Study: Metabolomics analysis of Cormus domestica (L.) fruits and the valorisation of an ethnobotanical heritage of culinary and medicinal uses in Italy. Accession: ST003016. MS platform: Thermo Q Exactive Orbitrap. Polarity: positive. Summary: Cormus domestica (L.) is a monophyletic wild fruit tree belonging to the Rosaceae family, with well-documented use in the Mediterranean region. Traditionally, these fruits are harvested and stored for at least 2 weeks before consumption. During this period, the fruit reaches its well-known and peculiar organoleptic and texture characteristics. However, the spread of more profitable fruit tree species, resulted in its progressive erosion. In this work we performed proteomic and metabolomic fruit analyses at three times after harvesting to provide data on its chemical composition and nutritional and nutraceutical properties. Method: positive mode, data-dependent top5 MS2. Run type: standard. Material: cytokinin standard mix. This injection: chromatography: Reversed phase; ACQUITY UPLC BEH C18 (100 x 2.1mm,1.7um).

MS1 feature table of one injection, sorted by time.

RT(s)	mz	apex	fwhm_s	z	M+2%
583	172.9708	1.9e5	19	-	-
584	279.2300	5.4e5	15	-	-
584	104.1069	1.7e5	7	-	-
585	310.2375	1.3e6	3	-	-
585	228.2321	9.7e5	3	-	-
585	255.2318	8.0e5	7	-	-
585	411.0934	7.1e5	6	-	-
586	139.1116	1.3e6	3	-	-
586	342.2225	1.2e6	3	-	-
586	318.2638	1.2e6	3	-	-
586	302.2324	8.5e5	3	-	-
586	255.1929	8.4e5	4	-	-
586	357.1584	7.3e5	5	-	-
586	121.1011	6.8e5	4	-	-
586	203.1276	2.4e5	21	-	-
586	127.0749	2.4e5	4	-	-
586	139.0752	2.1e5	34	-	-
586	206.0893	2.0e5	5	-	-
586	153.1273	2.0e5	11	-	-
586	198.1276	1.8e5	6	-	-
586	349.2348	1.4e6	7	1	-
586	107.0702	1.3e6	3	-	-
586	165.0912	4.4e5	5	-	-
586	221.1537	3.7e5	6	-	-
586	243.1354	3.6e5	3	-	-
586	245.0505	3.3e5	113	-	-
586	89.0596	3.0e5	6	-	-
586	177.0912	2.8e5	15	-	-
586	201.1483	2.7e5	18	-	-
586	236.1130	2.6e5	6	-	-
586	127.1116	2.4e5	22	-	-
586	99.0803	2.4e5	16	-	-
586	163.1326	2.3e5	21	-	-
586	205.1434	2.2e5	15	-	-
586	94.0650	2.0e5	27	-	-
587	224.0561	9.1e5	3	-	-
587	371.2403	8.4e5	5	-	-
587	209.1898	2.3e5	7	-	-
588	107.9667	2.1e5	15	-	-
589	325.1775	1.4e6	3	-	-
589	415.2663	6.2e5	4	-	-
590	393.2609	1.2e6	5	1	-
590	143.0702	1.0e6	3	-	-
590	161.0807	7.0e5	3	-	-
590	427.3029	6.7e5	6	-	-
590	169.0855	2.9e5	23	-	-
590	100.0756	2.6e5	46	-	-
590	106.0404	2.0e5	14	-	-
591	321.2036	2.4e5	13	-	-
591	286.3103	4.9e5	3	-	-
591	363.2507	2.3e5	6	-	-
592	445.3133	1.4e6	2	-	-
592	395.2766	1.3e6	4	-	-
592	317.2086	1.0e6	10	-	-
592	113.0960	9.0e5	83	-	-
592	297.2039	8.7e5	4	-	-
592	347.2192	5.7e5	11	-	-
592	86.0599	1.8e5	8	-	-
593	323.1980	1.3e6	3	-	-
593	441.1882	1.3e6	3	-	-
593	226.1588	1.1e6	3	-	-
593	301.2157	6.9e5	3	-	-
593	489.3397	5.9e5	2	-	-
593	149.0067	5.2e5	20	-	-
594	116.9815	4.3e5	29	-	-
594	345.2035	3.2e5	7	-	-
594	130.0862	2.2e5	23	-	-
594	116.9915	2.1e5	13	-	-
594	164.9905	1.7e5	5	-	-
595	293.1511	8.9e5	3	-	-
595	379.1136	5.5e5	3	-	-
595	361.2346	5.2e5	5	-	-
595	369.1616	3.3e5	3	-	-
595	383.2768	1.8e5	6	-	-
595	329.2105	6.1e5	5	-	-
595	313.2735	5.2e5	3	-	-
595	127.0751	2.5e5	23	-	-
595	339.2506	2.4e5	19	-	-
595	177.9775	2.1e5	11	-	-
595	104.9633	2.1e5	9	-	-
596	351.2504	1.2e6	19	1	-
596	317.1851	7.0e5	4	-	-
596	411.2715	5.9e5	8	-	-
596	305.2087	4.9e5	15	-	-
596	295.2027	3.3e5	6	-	-
596	171.9890	2.1e5	11	-	-
596	249.1096	1.9e5	16	-	-
596	144.1017	1.9e5	6	-	-
597	182.9817	2.2e5	13	-	-
597	235.1301	1.8e5	5	-	-
598	149.0062	5.3e5	12	-	-
598	141.0544	1.9e5	5	-	-
598	209.0004	1.7e5	10	-	-
599	315.2294	1.5e6	6	-	-
599	281.2087	4.6e5	50	-	-
599	165.9848	2.6e5	23	-	-
599	128.9888	2.4e5	113	-	-
599	125.0596	2.2e5	12	-	-
599	135.9925	2.1e5	24	-	-
599	271.1515	1.9e5	5	-	-
599	315.1779	1.9e5	10	-	-
599	176.0227	1.9e5	10	-	-
599	171.9791	1.8e5	6	-	-
599	153.1273	1.6e5	4	-	-
599	591.2715	9.4e5	5	1	-
599	115.0388	2.3e5	13	-	-
599	143.0357	1.8e5	6	-	-
600	183.0262	2.0e5	6	-	-
600	133.0295	1.6e5	8	-	-
601	373.1620	1.4e6	4	-	-
601	279.1931	9.1e5	3	-	-
601	351.1798	3.7e5	3	-	-
601	227.2004	2.7e5	12	-	-
601	227.0888	1.9e5	10	-	-
602	195.0656	2.8e5	18	-	-
602	340.9316	1.9e5	6	-	-
603	303.2295	2.6e5	21	-	-
603	228.2320	8.0e5	3	-	-
603	329.1721	3.4e5	12	-	-
603	206.0447	2.6e5	23	-	-
603	167.0129	1.7e5	9	-	-
604	415.3028	2.7e5	5	-	-
604	409.2560	2.6e5	25	-	-
604	135.9997	2.4e5	178	-	-
604	180.9092	1.8e5	11	-	-
604	271.1515	1.8e5	4	-	-
605	285.2424	5.5e5	9	-	-
605	307.1882	3.8e5	5	-	-
605	298.2441	2.5e5	8	-	-
605	137.0959	2.1e5	10	-	-
606	269.2087	1.2e6	4	-	-
606	311.2191	6.0e5	5	-	-
606	177.9776	2.1e5	6	-	-
606	257.1358	2.1e5	20	-	-
606	153.0337	2.1e5	6	-	-
606	119.9820	2.0e5	16	-	-
606	144.1381	2.0e5	5	-	-
606	186.1179	1.6e5	4	-	-
607	333.2762	6.1e5	3	-	-
607	116.9823	4.4e5	6	-	-
607	275.2580	2.7e5	3	-	-
607	109.0647	2.3e5	27	-	-
608	395.2766	9.8e5	4	-	-
608	313.2736	6.1e5	6	-	-
608	299.2580	3.4e5	8	-	-
608	107.9667	2.1e5	19	-	-
608	303.1476	1.9e5	6	-	-
608	133.0024	1.8e5	6	-	-
608	153.0909	2.2e5	19	-	-
608	172.0942	2.1e5	14	-	-
608	99.0803	2.0e5	22	-	-
609	149.0062	6.4e5	15	-	-
609	321.2035	2.9e5	14	-	-
609	100.0756	2.0e5	6	-	-
609	235.1302	2.0e5	8	-	-
609	217.0469	1.9e5	11	-	-
609	136.0356	1.8e5	10	-	-
610	172.9708	2.1e5	23	-	-
610	133.0294	2.0e5	9	-	-
610	129.0908	1.9e5	14	-	-
611	309.2409	1.1e6	10	-	-
611	485.1123	1.0e6	3	-	-
611	327.2504	8.6e5	3	-	-
611	313.2137	5.6e5	5	-	-
611	256.2633	2.7e5	31	-	-
611	174.1309	2.6e5	10	-	-
611	271.1514	2.2e5	12	-	-
611	429.3184	2.0e5	6	-	-
611	382.8723	2.0e5	9	-	-
612	355.1524	1.3e6	4	-	-
612	379.2454	7.6e5	8	-	-
612	235.2054	6.7e5	8	-	-
612	371.2766	6.2e5	5	-	-
612	149.0061	5.4e5	12	-	-
612	363.2507	4.8e5	11	-	-
612	132.1018	2.4e5	40	-	-
612	107.9597	2.4e5	19	-	-
612	196.0027	1.9e5	7	-	-
612	135.0803	4.2e5	5	-	-
612	177.9775	2.2e5	25	-	-
612	82.9448	1.8e5	12	-	-
613	149.0231	1.6e6	10	-	-
613	307.2607	1.5e6	4	-	-
613	253.2136	8.0e5	6	-	-
613	293.2470	6.0e5	10	-	-
613	375.2504	4.4e5	3	-	-
613	281.2465	3.7e5	48	-	-
613	141.0500	2.8e5	37	-	-
613	106.0404	2.0e5	15	-	-
614	141.0909	3.2e5	82	-	-
614	281.1360	2.3e5	28	-	-
614	177.0913	2.1e5	39	-	-
615	307.2030	6.4e5	3	-	-
615	210.9365	2.0e5	10	-	-
615	182.9817	1.9e5	9	-	-
616	108.9260	2.7e5	54	-	-
616	203.1276	2.3e5	12	-	-
616	241.1045	2.2e5	28	-	-
616	202.1800	2.1e5	25	-	-
616	343.2842	9.4e5	6	-	-
